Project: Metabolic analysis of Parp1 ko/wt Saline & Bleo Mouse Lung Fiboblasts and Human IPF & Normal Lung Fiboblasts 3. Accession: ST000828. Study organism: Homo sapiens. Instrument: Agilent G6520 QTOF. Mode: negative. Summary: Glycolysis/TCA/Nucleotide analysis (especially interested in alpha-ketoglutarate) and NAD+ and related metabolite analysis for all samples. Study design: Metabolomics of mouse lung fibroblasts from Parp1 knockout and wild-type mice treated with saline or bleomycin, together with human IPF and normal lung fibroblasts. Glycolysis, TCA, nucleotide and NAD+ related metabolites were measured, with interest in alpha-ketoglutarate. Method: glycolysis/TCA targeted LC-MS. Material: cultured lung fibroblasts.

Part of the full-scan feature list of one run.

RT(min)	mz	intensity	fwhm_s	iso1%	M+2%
9.61	316.114	8.8e2	19	-	-
9.61	168.015	8.6e2	27	-	-
9.64	256.235	2.3e3	92	-	-
9.64	790.227	2.1e3	62	34	-
9.64	241.216	1.6e3	76	-	-
9.64	734.496	7.7e2	24	-	-
9.66	135.032	2.5e3	37	-	-
9.66	299.101	1.5e3	31	-	-
9.66	227.203	1.2e3	15	-	-
9.66	173.116	9.3e2	30	-	-
9.66	174.993	7.9e2	12	-	-
9.66	272.003	7.3e2	15	-	-
9.67	178.046	2.6e3	7	-	-
9.67	74.025	2.6e3	24	-	-
9.71	896.020	3.3e3	23	-	-
9.71	171.138	1.7e3	26	-	-
9.71	242.079	9.2e2	12	-	-
9.71	603.955	7.6e2	10	-	-
9.72	171.101	8.1e2	15	-	-
9.72	305.031	8.0e2	11	-	-
9.72	272.007	7.6e2	27	-	-
9.74	175.087	2.0e3	12	-	-
9.74	482.119	1.7e3	28	-	-
9.74	373.174	9.9e2	26	-	-
9.76	263.061	9.2e2	15	-	-
9.76	176.044	9.1e2	31	-	-
9.77	261.057	9.2e2	15	-	-
9.77	189.087	8.2e2	12	-	-
9.77	314.120	7.8e2	19	-	-
9.77	286.104	7.6e2	10	-	-
9.79	647.157	1.3e3	20	-	-
9.79	208.070	7.8e2	17	-	-
9.81	381.107	1.1e3	26	-	-
9.81	180.064	9.6e2	13	-	-
9.81	316.116	9.1e2	22	-	-
9.81	273.001	8.9e2	22	-	-
9.82	649.228	7.3e2	12	-	-
9.84	292.060	3.0e3	41	-	-
9.84	394.227	1.1e3	17	-	-
9.84	181.965	1.1e3	17	-	-
9.84	299.000	1.1e3	28	-	-
9.86	285.102	1.5e3	41	-	-
9.86	130.086	9.9e2	34	-	-
9.86	709.939	7.4e2	57	-	-
9.87	227.065	1.7e3	22	-	-
9.87	222.133	9.8e2	44	-	-
9.87	263.069	9.7e2	11	-	-
9.89	308.032	1.5e3	32	-	-
9.91	395.099	1.4e3	48	-	-
9.91	329.087	1.3e3	21	-	-
9.92	253.214	9.8e2	10	-	-
9.94	227.200	1.2e3	37	-	-
9.94	242.079	1.1e3	26	-	-
9.97	109.040	3.0e3	34	-	-
10.02	983.994	1.2e3	9	-	-
10.02	127.153	7.4e2	38	-	-
10.06	203.020	3.2e3	31	-	-
10.06	129.038	1.0e3	14	-	-
10.07	482.123	1.3e3	11	-	-
10.07	205.019	1.0e3	38	-	-
10.12	490.148	1.1e3	25	33	-
10.12	171.135	1.0e3	10	-	-
10.12	305.029	1.0e3	7	-	-
10.12	178.055	8.7e2	9	-	-
10.12	728.994	8.1e2	43	-	-
10.12	813.535	7.8e2	40	-	-
10.14	286.978	1.7e3	19	-	-
10.14	181.964	1.7e3	11	-	-
10.14	196.029	9.0e2	19	-	-
10.14	761.521	7.4e2	12	-	-
10.16	299.001	1.1e3	13	-	-
10.16	134.893	1.1e3	59	-	-
10.16	178.050	9.4e2	9	-	-
10.16	279.231	8.8e2	15	-	-
10.16	693.969	7.7e2	66	-	-
10.17	365.134	3.4e3	29	21	-
10.17	121.031	8.5e2	17	-	-
10.17	812.962	7.4e2	16	-	-
10.19	332.057	1.1e3	22	-	-
10.19	218.995	9.9e2	22	-	-
10.19	242.077	8.2e2	11	-	-
10.22	305.035	1.1e3	5	-	-
10.27	284.270	1.1e3	4	-	-
10.27	682.588	9.8e2	12	-	-
10.27	573.075	8.8e2	11	-	-
10.27	174.992	8.0e2	18	-	-
10.29	263.064	1.0e3	29	-	-
10.29	241.219	9.1e2	6	-	-
10.29	227.108	8.9e2	9	-	-
10.31	171.058	1.1e3	4	-	-
10.31	325.021	7.4e2	9	-	-
10.32	171.137	1.1e3	25	-	-
10.32	982.295	1.0e3	6	-	-
10.32	121.033	7.8e2	16	-	-
10.34	482.118	7.5e2	29	-	-
10.36	297.098	2.6e3	22	-	-
10.36	467.098	9.7e2	6	-	-
10.36	218.995	7.9e2	10	-	-
10.39	241.215	1.4e3	18	-	-
10.39	775.901	1.4e3	21	82	-
10.39	407.208	9.9e2	10	-	-
10.41	204.067	2.1e3	6	-	-
10.41	215.033	1.5e3	16	-	-
10.41	298.100	8.0e2	4	-	-
10.41	299.005	7.8e2	18	-	-
10.42	217.004	3.5e3	9	-	-
10.42	405.203	2.2e3	42	-	-
10.42	762.523	9.8e2	18	-	-
10.42	352.120	9.4e2	11	-	-
10.44	263.057	1.6e3	13	-	-
10.44	161.054	8.1e2	26	-	-
10.44	933.493	7.5e2	29	61	-
10.46	264.107	2.2e3	33	-	-
10.46	768.529	1.4e3	56	-	-
10.46	223.023	8.2e2	10	-	-
10.47	274.052	1.3e3	15	-	-
10.47	1008.009	7.3e2	12	-	-
10.51	467.099	1.8e3	17	-	-
10.51	261.133	1.6e3	29	-	-
10.51	747.515	9.8e2	35	-	-
10.51	250.036	8.5e2	22	-	-
10.51	685.602	8.1e2	35	-	-
10.52	303.050	3.0e3	53	22	-
10.52	227.112	1.4e3	28	-	-
10.52	552.247	9.4e2	26	-	-
10.52	748.518	8.4e2	22	-	-
10.56	217.006	3.1e3	13	-	-
10.56	204.065	2.3e3	23	-	-
10.57	325.018	1.1e3	21	-	-
10.57	885.949	1.0e3	30	-	-
10.57	407.203	8.6e2	13	-	-
10.57	253.214	7.9e2	18	-	-
10.57	766.522	7.4e2	44	-	-
10.59	138.055	1.3e3	43	-	-
10.61	195.034	1.1e3	32	-	-
10.61	877.439	1.1e3	15	65	-
10.61	227.199	7.6e2	20	-	-
10.62	339.059	2.5e3	14	-	-
10.62	292.068	1.0e3	10	-	-
10.62	886.443	1.0e3	15	36	-
10.62	880.260	8.3e2	28	50	-
10.62	885.547	8.0e2	9	-	-
10.62	150.055	7.3e2	30	-	-
10.64	551.245	2.1e3	25	-	-
10.64	684.600	1.4e3	57	-	-
10.64	256.237	1.3e3	16	-	-
10.64	978.976	1.2e3	156	-	-
10.64	325.024	1.0e3	6	-	-
10.64	878.442	8.9e2	17	-	-
10.64	721.499	7.5e2	47	-	-
10.66	155.064	3.5e3	28	16	-
10.66	682.587	1.5e3	45	53	-
10.66	274.045	1.2e3	8	-	-
10.66	271.000	9.7e2	6	-	-
10.67	132.012	2.1e3	32	-	-
10.67	250.092	2.1e3	37	-	-
10.67	395.100	2.0e3	50	-	-
10.67	407.276	1.3e3	8	-	-
10.67	578.342	1.0e3	12	-	-
10.67	722.504	8.1e2	29	-	-
10.67	742.215	7.8e2	35	-	-
10.69	467.091	1.5e3	11	-	-
10.69	201.057	1.5e3	17	-	-
10.69	287.980	1.4e3	21	-	-
10.69	728.358	8.9e2	12	42	-
10.69	407.211	8.7e2	11	-	-
10.71	305.042	1.3e3	6	-	-
10.71	885.439	1.2e3	23	-	-
10.71	885.536	8.0e2	7	-	-
10.71	176.046	8.0e2	11	-	-
10.71	70.029	7.9e2	26	-	-
10.72	242.079	1.2e3	46	-	-
10.72	728.992	8.5e2	38	-	-
10.74	361.044	2.9e3	22	-	-
10.74	765.446	1.4e3	13	-	-
10.74	78.959	1.2e3	20	-	-
10.74	452.092	7.8e2	20	-	-
10.76	216.055	2.5e3	27	-	-
10.76	940.997	1.0e3	45	-	-
10.76	766.498	9.2e2	13	-	-
10.76	574.308	7.6e2	13	-	-
10.77	250.040	9.4e2	21	-	-
10.77	394.106	7.4e2	33	-	-
10.79	132.047	2.5e3	32	-	-
10.79	325.106	1.2e3	16	-	-
10.79	572.478	7.5e2	22	-	-
10.79	1035.001	7.3e2	8	-	-
10.81	268.078	1.5e3	21	-	-
10.81	763.433	1.4e3	12	54	-
10.81	550.310	1.1e3	14	-	-
10.81	183.962	1.1e3	14	-	-
10.81	137.035	7.5e2	26	-	-
10.82	309.081	1.3e3	21	-	-
10.82	688.122	9.7e2	17	-	-
10.82	470.253	7.4e2	17	-	-
10.84	173.007	1.1e3	32	-	-
10.84	212.023	8.6e2	10	-	-
10.84	171.101	7.3e2	8	-	-
10.86	152.995	1.8e3	23	-	-
10.86	761.335	1.3e3	12	37	-
